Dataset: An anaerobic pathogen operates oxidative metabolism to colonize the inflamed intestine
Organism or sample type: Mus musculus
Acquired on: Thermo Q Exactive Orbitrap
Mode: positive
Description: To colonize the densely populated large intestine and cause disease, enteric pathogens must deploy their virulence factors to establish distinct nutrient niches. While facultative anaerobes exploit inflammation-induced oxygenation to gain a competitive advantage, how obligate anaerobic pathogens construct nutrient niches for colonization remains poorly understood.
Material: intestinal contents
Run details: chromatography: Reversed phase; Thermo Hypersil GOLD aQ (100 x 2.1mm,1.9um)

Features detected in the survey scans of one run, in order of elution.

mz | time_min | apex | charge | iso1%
516.3394 | 11.25 | 2.0e6 | 1 | 28
118.0862 | 11.26 | 2.4e6 | - | -
425.5799 | 11.27 | 3.1e6 | 3 | 70
648.8572 | 11.27 | 1.6e6 | 2 | 71
70.8726 | 11.27 | 1.5e6 | - | -
70.9280 | 11.27 | 1.1e6 | - | -
630.0229 | 11.28 | 1.0e6 | 3 | 126
83.0609 | 11.28 | 1.6e6 | - | -
70.8723 | 11.28 | 1.4e6 | - | -
74.0964 | 11.29 | 1.2e6 | - | -
612.3716 | 11.29 | 3.3e6 | 2 | 71
613.2824 | 11.29 | 9.0e5 | 1 | 31
287.0549 | 11.29 | 8.9e5 | 1 | 15
74.0964 | 11.32 | 9.4e5 | - | -
118.0862 | 11.34 | 2.1e6 | - | -
74.0964 | 11.36 | 1.2e6 | 1 | 5
660.9717 | 11.36 | 3.7e6 | 3 | 96
442.1642 | 11.36 | 2.9e6 | 1 | 22
118.0861 | 11.36 | 2.3e6 | - | -
464.1462 | 11.36 | 1.2e6 | 1 | 23
814.9173 | 11.36 | 1.0e6 | 2 | 93
990.9537 | 11.37 | 7.4e6 | 2 | 109
664.8276 | 11.37 | 1.3e6 | 2 | 71
643.2929 | 11.38 | 9.1e5 | 1 | 27
876.0246 | 11.40 | 1.2e6 | 2 | 102
655.8548 | 11.41 | 1.6e6 | 2 | 69
584.3524 | 11.41 | 1.4e6 | 3 | 95
740.4299 | 11.41 | 5.7e6 | 2 | 88
118.0861 | 11.41 | 2.3e6 | - | -
83.0608 | 11.42 | 1.3e6 | - | -
463.1838 | 11.42 | 3.8e6 | - | -
486.2598 | 11.43 | 1.7e6 | 1 | 31
904.3818 | 11.43 | 1.7e6 | 1 | 31
881.3965 | 11.43 | 1.0e6 | 1 | 58
464.1874 | 11.44 | 1.0e6 | - | -
903.3785 | 11.44 | 2.7e6 | - | -
74.0964 | 11.48 | 1.1e6 | - | -
74.0964 | 11.52 | 1.0e6 | - | -
653.5571 | 11.58 | 1.5e6 | - | -
653.1561 | 11.59 | 2.7e6 | 1 | 5
